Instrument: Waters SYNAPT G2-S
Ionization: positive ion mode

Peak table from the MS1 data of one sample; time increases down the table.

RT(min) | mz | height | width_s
12.23 | 396.872 | 4.1e2 | 36
12.23 | 452.831 | 3.7e2 | 171
12.23 | 313.160 | 3.6e2 | 24
12.23 | 155.155 | 3.3e2 | 126
12.23 | 293.172 | 3.0e2 | 41
12.23 | 219.111 | 3.0e2 | 33
12.23 | 634.871 | 2.8e2 | 32
12.23 | 203.129 | 2.8e2 | 44
12.23 | 308.206 | 2.8e2 | 72
12.23 | 329.158 | 2.7e2 | 44
12.23 | 130.160 | 2.7e2 | 36
12.23 | 196.146 | 2.3e2 | 31
12.23 | 349.182 | 2.1e2 | 36
12.28 | 123.092 | 1.5e3 | 223
12.28 | 187.127 | 1.1e3 | 92
12.28 | 213.146 | 9.6e2 | 24
12.28 | 337.104 | 7.9e2 | 116
12.28 | 301.077 | 7.9e2 | 31
12.28 | 436.858 | 7.3e2 | 52
12.28 | 758.218 | 7.1e2 | 20
12.28 | 759.215 | 6.9e2 | 28
12.28 | 174.082 | 6.2e2 | 203
12.28 | 227.125 | 4.3e2 | 83
12.28 | 414.269 | 4.2e2 | 75
12.28 | 181.110 | 3.6e2 | 36
12.28 | 438.854 | 3.4e2 | 100
12.28 | 259.153 | 3.4e2 | 69
12.28 | 845.694 | 3.1e2 | 67
12.28 | 356.192 | 3.1e2 | 115
12.28 | 251.125 | 2.8e2 | 23
12.28 | 178.097 | 2.7e2 | 119
12.28 | 134.097 | 2.6e2 | 108
12.28 | 317.136 | 2.6e2 | 36
12.28 | 172.152 | 2.5e2 | 167
12.28 | 316.184 | 2.4e2 | 31
12.28 | 140.083 | 2.3e2 | 47
12.28 | 682.801 | 2.3e2 | 62
12.28 | 379.915 | 2.3e2 | 28
12.28 | 132.082 | 2.0e2 | 49
12.36 | 779.150 | 8.1e2 | 23
12.36 | 696.005 | 6.6e2 | 15
12.36 | 245.137 | 4.9e2 | 92
12.36 | 139.124 | 4.6e2 | 67
12.36 | 277.104 | 3.6e2 | 111
12.36 | 154.098 | 3.3e2 | 83
12.36 | 126.079 | 3.0e2 | 64
12.36 | 686.204 | 2.5e2 | 32
12.36 | 180.067 | 2.2e2 | 59
12.36 | 284.331 | 1.8e2 | 20
12.36 | 551.632 | 1.7e2 | 47
12.36 | 724.777 | 1.3e2 | 23
12.42 | 125.108 | 1.3e3 | 239
12.42 | 109.077 | 7.7e2 | 147
12.42 | 164.119 | 5.2e2 | 116
12.42 | 403.111 | 3.7e2 | 23
12.42 | 150.092 | 2.9e2 | 23
12.42 | 292.074 | 1.9e2 | 39
12.42 | 388.393 | 1.7e2 | 59
12.48 | 229.104 | 4.1e2 | 103
12.48 | 178.134 | 4.1e2 | 255
12.48 | 287.148 | 3.8e2 | 80
12.48 | 127.087 | 3.2e2 | 131
12.48 | 444.244 | 3.0e2 | 98
12.48 | 360.363 | 2.9e2 | 118
12.48 | 202.133 | 2.6e2 | 44
12.48 | 358.367 | 2.3e2 | 36
12.48 | 507.137 | 2.1e2 | 31
12.48 | 327.250 | 1.8e2 | 39
12.55 | 371.162 | 1.4e3 | 36
12.55 | 175.132 | 6.0e2 | 151
12.55 | 421.232 | 3.4e2 | 51
12.55 | 190.109 | 3.4e2 | 95
12.55 | 439.150 | 3.2e2 | 31
12.55 | 184.111 | 2.3e2 | 24
12.55 | 111.067 | 2.2e2 | 24
12.55 | 220.143 | 2.0e2 | 36
12.55 | 299.146 | 1.6e2 | 28
12.61 | 111.092 | 1.0e3 | 111
12.61 | 289.068 | 3.0e2 | 178
12.61 | 333.334 | 3.0e2 | 223
12.61 | 708.809 | 2.9e2 | 116
12.61 | 656.798 | 2.5e2 | 28
12.61 | 489.193 | 1.8e2 | 24
12.61 | 216.837 | 1.6e2 | 49
12.69 | 387.137 | 6.2e2 | 36
12.69 | 163.088 | 2.1e2 | 59
12.69 | 123.102 | 2.1e2 | 28
12.69 | 168.138 | 1.9e2 | 31
12.69 | 162.092 | 1.8e2 | 24
12.75 | 339.156 | 7.8e2 | 23
12.75 | 355.286 | 4.7e2 | 51
12.75 | 355.132 | 4.6e2 | 24
12.75 | 149.108 | 4.0e2 | 119
12.75 | 402.354 | 3.1e2 | 28
12.75 | 459.177 | 2.9e2 | 21
12.75 | 164.081 | 2.4e2 | 52
12.75 | 182.191 | 2.2e2 | 39
12.75 | 110.060 | 2.2e2 | 20
12.75 | 347.130 | 2.0e2 | 24
12.82 | 221.164 | 4.0e2 | 31
12.82 | 214.116 | 3.3e2 | 28
12.82 | 279.193 | 3.0e2 | 23
12.82 | 206.129 | 2.2e2 | 59
12.82 | 336.128 | 2.1e2 | 43
12.82 | 298.244 | 1.9e2 | 28
12.88 | 257.100 | 2.6e2 | 20
12.94 | 181.115 | 2.3e2 | 31
13.02 | 139.098 | 6.0e2 | 31
13.02 | 333.095 | 5.6e2 | 88
13.02 | 194.130 | 3.7e2 | 32
13.02 | 126.087 | 3.7e2 | 64
13.02 | 138.093 | 3.6e2 | 31
13.02 | 175.124 | 2.8e2 | 23
13.07 | 107.967 | 6.0e2 | 36
13.07 | 166.121 | 2.9e2 | 36
13.15 | 102.128 | 1.7e3 | 16
13.15 | 261.109 | 1.2e3 | 56
13.15 | 137.108 | 9.2e2 | 231
13.15 | 185.115 | 7.6e2 | 40
13.15 | 177.114 | 7.0e2 | 44
13.15 | 139.915 | 6.5e2 | 52
13.15 | 301.139 | 6.4e2 | 44
13.15 | 385.292 | 6.4e2 | 16
13.15 | 236.165 | 5.5e2 | 35
13.15 | 447.902 | 5.0e2 | 20
13.15 | 178.123 | 5.0e2 | 25
13.15 | 305.156 | 4.9e2 | 20
13.15 | 377.120 | 4.8e2 | 180
13.15 | 503.203 | 4.1e2 | 16
13.15 | 245.135 | 3.8e2 | 52
13.15 | 114.894 | 3.6e2 | 36
13.15 | 355.281 | 3.5e2 | 28
13.15 | 329.230 | 3.4e2 | 21
13.15 | 168.114 | 3.3e2 | 106
13.15 | 487.227 | 3.2e2 | 20
13.21 | 216.923 | 1.7e3 | 23
13.21 | 146.980 | 1.7e3 | 20
13.21 | 413.266 | 1.6e3 | 23
13.21 | 351.099 | 1.5e3 | 20
13.21 | 371.163 | 1.4e3 | 17
13.21 | 436.857 | 1.3e3 | 20
13.21 | 368.871 | 1.3e3 | 17
13.21 | 128.144 | 1.3e3 | 17
13.21 | 352.897 | 1.2e3 | 20
13.21 | 274.874 | 1.2e3 | 17
13.21 | 429.239 | 1.2e3 | 20
13.21 | 361.146 | 1.0e3 | 48
13.21 | 248.870 | 1.0e3 | 25
13.21 | 792.768 | 1.0e3 | 17
13.21 | 708.807 | 9.9e2 | 17
13.21 | 640.818 | 9.8e2 | 20
13.21 | 384.844 | 9.7e2 | 17
13.21 | 259.916 | 9.0e2 | 20
13.21 | 614.810 | 8.5e2 | 17
13.21 | 123.941 | 8.4e2 | 44
13.21 | 463.877 | 7.9e2 | 20
13.21 | 452.833 | 7.8e2 | 17
13.21 | 190.913 | 7.6e2 | 17
13.21 | 234.894 | 7.2e2 | 25
13.21 | 163.098 | 7.2e2 | 108
13.21 | 642.816 | 6.9e2 | 17
13.21 | 740.758 | 6.7e2 | 17
13.21 | 819.780 | 5.8e2 | 17
13.21 | 292.073 | 5.7e2 | 23
13.21 | 275.890 | 5.4e2 | 28
13.21 | 453.848 | 5.2e2 | 25
13.21 | 387.135 | 5.1e2 | 20
13.21 | 438.857 | 5.1e2 | 20
13.21 | 395.890 | 5.0e2 | 13
13.21 | 204.125 | 5.0e2 | 108
13.21 | 193.133 | 4.9e2 | 36
13.21 | 166.109 | 4.3e2 | 52
13.21 | 630.791 | 4.3e2 | 20
13.21 | 683.809 | 4.3e2 | 20
13.21 | 218.920 | 4.2e2 | 25
13.21 | 705.509 | 3.9e2 | 21
13.21 | 229.068 | 3.5e2 | 40
13.21 | 439.149 | 2.6e2 | 20
13.21 | 232.168 | 2.4e2 | 88
13.29 | 530.849 | 1.7e3 | 17
13.29 | 231.124 | 1.6e3 | 15
13.29 | 158.097 | 1.5e3 | 135
13.29 | 776.793 | 1.3e3 | 17
13.29 | 294.939 | 1.3e3 | 12
13.29 | 326.886 | 1.3e3 | 20
13.29 | 420.884 | 1.2e3 | 17
13.29 | 750.783 | 1.2e3 | 17
13.29 | 735.823 | 1.0e3 | 25
13.29 | 136.112 | 9.8e2 | 111
13.29 | 244.923 | 9.6e2 | 17
13.29 | 504.845 | 9.1e2 | 17
13.29 | 667.835 | 9.1e2 | 17
13.29 | 260.897 | 8.6e2 | 23
13.29 | 290.075 | 8.6e2 | 23
13.29 | 478.835 | 8.1e2 | 17
13.29 | 572.833 | 7.7e2 | 17
13.29 | 624.845 | 6.8e2 | 25
13.29 | 751.797 | 6.3e2 | 25
13.29 | 243.941 | 6.1e2 | 25
13.29 | 370.868 | 5.9e2 | 20
13.29 | 166.086 | 5.8e2 | 25
13.29 | 149.083 | 5.6e2 | 28
13.29 | 380.898 | 5.6e2 | 17
13.29 | 488.871 | 5.5e2 | 20
13.29 | 124.923 | 5.4e2 | 20
13.29 | 134.071 | 5.4e2 | 20
13.29 | 479.851 | 5.3e2 | 25
13.29 | 126.077 | 5.1e2 | 20
13.29 | 448.883 | 4.9e2 | 17
13.29 | 286.953 | 4.8e2 | 20
13.29 | 386.842 | 4.5e2 | 20
13.29 | 103.076 | 4.3e2 | 143
13.29 | 264.844 | 4.0e2 | 20
13.29 | 172.112 | 3.6e2 | 28
13.29 | 395.882 | 3.4e2 | 28
13.29 | 454.830 | 3.4e2 | 25
13.29 | 175.098 | 2.9e2 | 170
13.29 | 219.111 | 1.9e2 | 43
13.35 | 107.061 | 1.1e3 | 12
13.35 | 741.771 | 4.1e2 | 24
13.41 | 138.971 | 1.4e3 | 16
13.41 | 110.009 | 1.2e3 | 16
13.41 | 101.965 | 1.2e3 | 16
13.41 | 145.955 | 9.1e2 | 20
13.49 | 184.887 | 1.3e3 | 25
13.49 | 133.064 | 1.1e3 | 20
13.49 | 156.891 | 1.0e3 | 13
13.49 | 213.890 | 5.6e2 | 24
13.49 | 110.976 | 3.1e2 | 32
13.54 | 244.917 | 4.0e2 | 32
13.54 | 181.072 | 3.2e2 | 16
13.54 | 220.934 | 2.3e2 | 40
13.54 | 185.883 | 1.7e2 | 24
13.62 | 111.969 | 8.7e2 | 32
13.62 | 138.959 | 5.6e2 | 36
13.62 | 139.963 | 3.4e2 | 28
13.62 | 134.943 | 3.0e2 | 28
13.62 | 104.009 | 1.9e2 | 51
13.68 | 116.975 | 1.2e3 | 28
13.68 | 127.980 | 2.9e2 | 28
13.68 | 282.905 | 2.5e2 | 28
13.68 | 129.982 | 2.0e2 | 20
13.76 | 172.977 | 1.6e3 | 28
13.76 | 201.888 | 1.1e3 | 44
13.76 | 135.993 | 7.6e2 | 32
13.76 | 149.907 | 6.7e2 | 20
13.76 | 392.816 | 6.7e2 | 16
13.76 | 234.862 | 6.4e2 | 20
13.76 | 115.980 | 6.4e2 | 28
13.76 | 270.907 | 5.8e2 | 23
13.76 | 188.938 | 5.6e2 | 31
13.76 | 217.860 | 5.3e2 | 28
13.76 | 138.963 | 4.7e2 | 32
13.76 | 177.901 | 4.3e2 | 16
13.76 | 136.463 | 4.2e2 | 15
13.76 | 130.008 | 4.1e2 | 36
13.76 | 263.867 | 3.3e2 | 24
13.76 | 169.933 | 3.2e2 | 24
13.76 | 185.894 | 3.1e2 | 36
13.76 | 202.896 | 2.9e2 | 23
13.76 | 347.812 | 2.7e2 | 32
13.76 | 157.897 | 2.7e2 | 24
13.76 | 110.962 | 2.6e2 | 20
13.76 | 155.963 | 2.5e2 | 40
13.81 | 262.857 | 1.6e3 | 23
13.81 | 192.948 | 1.5e3 | 49
13.81 | 124.956 | 1.3e3 | 28
13.81 | 247.892 | 1.3e3 | 23
13.81 | 275.888 | 1.2e3 | 23
13.81 | 101.940 | 1.2e3 | 23
13.81 | 307.860 | 1.2e3 | 23
13.81 | 250.900 | 1.2e3 | 20
13.81 | 196.912 | 1.2e3 | 36
13.81 | 193.917 | 9.4e2 | 23
13.81 | 213.922 | 9.2e2 | 42
13.81 | 279.864 | 9.0e2 | 28
13.81 | 269.911 | 7.8e2 | 36
13.81 | 303.883 | 7.4e2 | 20
13.81 | 411.756 | 7.4e2 | 23
13.81 | 145.930 | 7.2e2 | 28
13.81 | 309.937 | 7.2e2 | 24
13.81 | 222.960 | 6.1e2 | 20
13.81 | 258.886 | 5.8e2 | 32
13.81 | 219.897 | 5.8e2 | 36
13.81 | 150.915 | 5.7e2 | 23
13.81 | 160.964 | 5.7e2 | 44
13.81 | 197.909 | 5.6e2 | 28
13.81 | 218.867 | 5.4e2 | 20
13.81 | 113.940 | 5.1e2 | 31
13.81 | 322.889 | 5.1e2 | 48
13.81 | 201.956 | 5.0e2 | 68
13.81 | 250.955 | 4.7e2 | 28
13.81 | 287.919 | 4.7e2 | 16
13.81 | 192.931 | 4.4e2 | 23
13.81 | 193.930 | 4.0e2 | 32
13.81 | 172.861 | 3.9e2 | 39
13.81 | 100.933 | 3.7e2 | 39
13.81 | 246.894 | 3.5e2 | 24
13.81 | 186.957 | 3.5e2 | 23
13.81 | 238.934 | 3.3e2 | 20
13.81 | 115.940 | 3.3e2 | 23
13.81 | 158.003 | 3.2e2 | 51
13.81 | 295.836 | 3.1e2 | 15
13.81 | 124.976 | 2.8e2 | 24
13.81 | 217.897 | 2.0e2 | 38
13.81 | 289.916 | 2.0e2 | 39
13.81 | 189.947 | 1.9e2 | 20
13.87 | 181.933 | 1.1e3 | 49
13.87 | 276.884 | 7.1e2 | 32
13.87 | 392.812 | 4.9e2 | 23
13.87 | 290.859 | 4.1e2 | 28
13.87 | 234.942 | 2.9e2 | 28
13.87 | 255.943 | 2.9e2 | 52
13.87 | 177.127 | 2.9e2 | 23
13.87 | 261.905 | 2.7e2 | 20
13.87 | 187.405 | 2.4e2 | 16
13.87 | 408.852 | 1.9e2 | 24
13.87 | 114.936 | 1.5e2 | 36
13.95 | 102.013 | 6.8e2 | 39
13.95 | 192.938 | 3.0e2 | 64
14.00 | 173.983 | 8.6e2 | 24
14.00 | 156.960 | 2.2e2 | 31
14.00 | 211.107 | 1.6e2 | 23
14.08 | 367.828 | 3.8e2 | 56
14.08 | 182.962 | 2.9e2 | 34
14.08 | 194.938 | 2.5e2 | 37
14.08 | 211.926 | 2.3e2 | 48
14.08 | 269.870 | 1.9e2 | 16
14.14 | 394.854 | 1.7e2 | 24
14.14 | 385.844 | 1.6e2 | 45
14.22 | 191.932 | 5.4e2 | 32
14.22 | 193.918 | 5.2e2 | 37
14.22 | 177.958 | 2.5e2 | 52
14.22 | 192.913 | 2.3e2 | 31
14.22 | 402.808 | 1.9e2 | 48
14.27 | 287.102 | 3.9e2 | 37
14.27 | 202.962 | 2.0e2 | 26
14.27 | 131.986 | 1.6e2 | 32
14.27 | 317.858 | 1.1e2 | 33
14.33 | 178.909 | 1.6e2 | 46
14.33 | 294.895 | 1.3e2 | 16
14.39 | 113.952 | 1.4e2 | 25
14.44 | 168.917 | 1.3e2 | 25
14.56 | 339.901 | 1.6e2 | 25
14.56 | 207.985 | 1.6e2 | 17
14.56 | 206.949 | 1.1e2 | 18
14.62 | 325.872 | 1.9e2 | 28
14.62 | 183.921 | 1.4e2 | 25
